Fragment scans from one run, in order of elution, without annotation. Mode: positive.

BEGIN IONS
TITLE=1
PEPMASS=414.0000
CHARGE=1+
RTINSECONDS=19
84.081 6
163.979 9
181.980 21
199.991 23
254.952 4
288.983 72
306.993 100
316.996 6
345.926 4
414.000 14
END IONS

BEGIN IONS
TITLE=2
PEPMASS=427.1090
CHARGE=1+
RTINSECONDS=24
136.062 100
159.028 86
177.033 6
291.069 25
END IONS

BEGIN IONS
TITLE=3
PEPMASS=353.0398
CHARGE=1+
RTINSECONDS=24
84.960 5
193.003 27
211.014 14
220.998 100
239.009 45
END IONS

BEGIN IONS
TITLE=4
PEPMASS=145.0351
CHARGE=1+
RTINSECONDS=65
84.960 11
97.008 7
122.019 100
END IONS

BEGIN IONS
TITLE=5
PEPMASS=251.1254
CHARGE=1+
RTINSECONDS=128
74.070 4
75.994 5
84.960 16
132.081 8
158.928 7
204.933 6
232.928 9
251.126 100
END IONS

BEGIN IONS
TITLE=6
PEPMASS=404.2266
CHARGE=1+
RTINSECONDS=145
70.065 5
84.081 8
113.150 6
148.179 6
188.044 11
404.226 100
END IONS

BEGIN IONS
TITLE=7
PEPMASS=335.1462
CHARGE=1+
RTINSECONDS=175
68.093 6
84.010 6
84.081 8
86.096 12
93.037 6
99.053 5
327.714 7
335.145 100
END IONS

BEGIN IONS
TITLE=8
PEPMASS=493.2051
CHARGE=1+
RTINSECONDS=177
70.065 11
71.953 5
79.904 5
86.096 11
100.073 6
162.874 6
176.077 6
328.739 6
382.961 7
493.201 100
END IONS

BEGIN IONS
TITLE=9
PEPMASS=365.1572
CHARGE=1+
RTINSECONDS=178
86.097 6
93.952 7
129.851 7
182.108 8
220.010 9
260.150 7
276.073 8
365.156 100
END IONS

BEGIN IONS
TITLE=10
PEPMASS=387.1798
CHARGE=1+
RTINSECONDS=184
56.050 31
70.065 65
72.081 88
84.081 51
86.096 100
88.956 37
96.916 41
102.092 39
120.080 37
123.116 54
193.137 46
263.871 45
END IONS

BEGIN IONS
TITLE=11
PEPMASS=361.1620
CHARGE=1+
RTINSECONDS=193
74.890 5
77.040 6
89.060 11
361.163 100
END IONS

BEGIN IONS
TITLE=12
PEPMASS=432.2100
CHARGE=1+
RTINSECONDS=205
86.096 8
91.104 4
109.058 4
114.142 5
221.213 5
318.815 6
432.207 100
END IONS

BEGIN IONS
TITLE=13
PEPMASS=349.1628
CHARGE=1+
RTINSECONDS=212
55.052 6
57.034 5
99.950 6
305.134 9
349.162 100
END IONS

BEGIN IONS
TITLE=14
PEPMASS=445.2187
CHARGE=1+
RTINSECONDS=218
52.952 65
318.706 100
362.830 93
END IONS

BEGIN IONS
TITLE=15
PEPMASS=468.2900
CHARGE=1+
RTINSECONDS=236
70.025 7
408.272 100
464.330 8
END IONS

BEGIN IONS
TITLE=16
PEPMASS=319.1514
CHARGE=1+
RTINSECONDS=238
63.015 5
70.065 100
72.046 5
105.957 5
147.891 6
171.112 13
199.107 9
206.930 10
224.938 8
255.810 6
287.128 6
319.151 71
END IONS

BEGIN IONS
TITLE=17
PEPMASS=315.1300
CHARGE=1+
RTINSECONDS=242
104.107 4
227.118 12
238.087 4
240.089 16
241.096 19
254.105 6
255.112 100
256.116 7
266.081 6
268.083 13
269.128 26
283.107 41
315.127 6
END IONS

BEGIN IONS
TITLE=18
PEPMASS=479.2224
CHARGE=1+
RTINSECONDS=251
83.881 4
154.072 5
229.076 6
269.106 8
351.184 8
369.194 57
387.204 17
443.229 6
479.224 100
END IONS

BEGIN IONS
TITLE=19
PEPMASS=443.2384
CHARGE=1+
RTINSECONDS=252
52.903 6
59.049 10
67.038 6
136.872 7
225.060 6
229.075 33
247.084 13
269.105 42
333.175 13
351.184 35
369.194 100
387.204 33
END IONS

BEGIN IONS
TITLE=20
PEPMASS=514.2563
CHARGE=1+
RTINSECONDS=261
86.096 24
104.107 100
114.956 5
184.073 87
END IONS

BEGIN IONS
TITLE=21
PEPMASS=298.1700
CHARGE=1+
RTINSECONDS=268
69.074 11
81.070 12
104.107 20
133.147 10
162.872 11
174.788 11
184.073 15
225.951 12
265.141 19
298.171 100
END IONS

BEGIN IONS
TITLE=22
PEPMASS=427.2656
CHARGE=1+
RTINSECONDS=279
269.136 1
276.231 1
368.277 2
410.288 1
427.265 100
END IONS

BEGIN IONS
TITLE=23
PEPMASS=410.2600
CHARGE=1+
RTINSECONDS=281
58.897 6
67.054 10
71.086 8
73.964 6
81.070 10
81.106 8
83.085 7
121.065 10
124.861 7
173.967 8
207.194 8
267.234 9
298.220 7
410.258 100
END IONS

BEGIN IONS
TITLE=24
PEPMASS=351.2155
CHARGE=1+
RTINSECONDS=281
67.055 34
71.086 25
79.054 15
81.070 28
93.070 25
95.085 30
99.080 22
105.070 15
109.101 18
119.085 17
121.101 14
129.054 18
133.101 15
135.117 15
151.111 14
259.169 18
277.216 27
351.214 100
END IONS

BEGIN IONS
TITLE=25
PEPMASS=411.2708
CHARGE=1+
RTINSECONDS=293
67.055 3
93.070 2
124.858 3
157.979 2
230.202 3
255.256 3
411.271 100
END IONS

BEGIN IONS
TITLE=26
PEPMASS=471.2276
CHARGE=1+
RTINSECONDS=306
184.073 4
213.078 5
229.075 15
239.096 6
241.076 27
255.089 5
269.105 7
333.174 50
351.184 100
352.188 7
369.194 55
385.196 7
END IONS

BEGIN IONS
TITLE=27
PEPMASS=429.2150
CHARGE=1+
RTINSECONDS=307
211.065 8
213.080 5
229.075 16
243.090 100
244.094 5
251.095 10
257.106 6
261.101 40
265.111 41
269.105 15
283.121 61
333.175 5
351.185 10
365.200 32
368.279 9
383.211 9
410.290 6
429.220 65
END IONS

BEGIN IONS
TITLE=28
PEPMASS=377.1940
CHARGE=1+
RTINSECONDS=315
81.070 5
88.101 4
124.095 5
197.081 6
218.125 4
237.110 25
377.192 100
END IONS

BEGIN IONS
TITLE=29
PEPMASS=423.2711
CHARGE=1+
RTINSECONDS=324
107.018 63
192.138 70
214.066 67
227.031 69
385.457 71
393.262 100
END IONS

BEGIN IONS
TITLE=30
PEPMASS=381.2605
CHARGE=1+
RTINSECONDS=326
56.965 1
69.070 1
74.973 1
209.795 1
381.262 100
END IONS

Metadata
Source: Mus musculus
MS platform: Q Exactive
Preparation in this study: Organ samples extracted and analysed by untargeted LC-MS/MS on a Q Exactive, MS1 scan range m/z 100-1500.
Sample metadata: sex: female; material: heart
Study: ABX 3D Mouse Plates 22-28
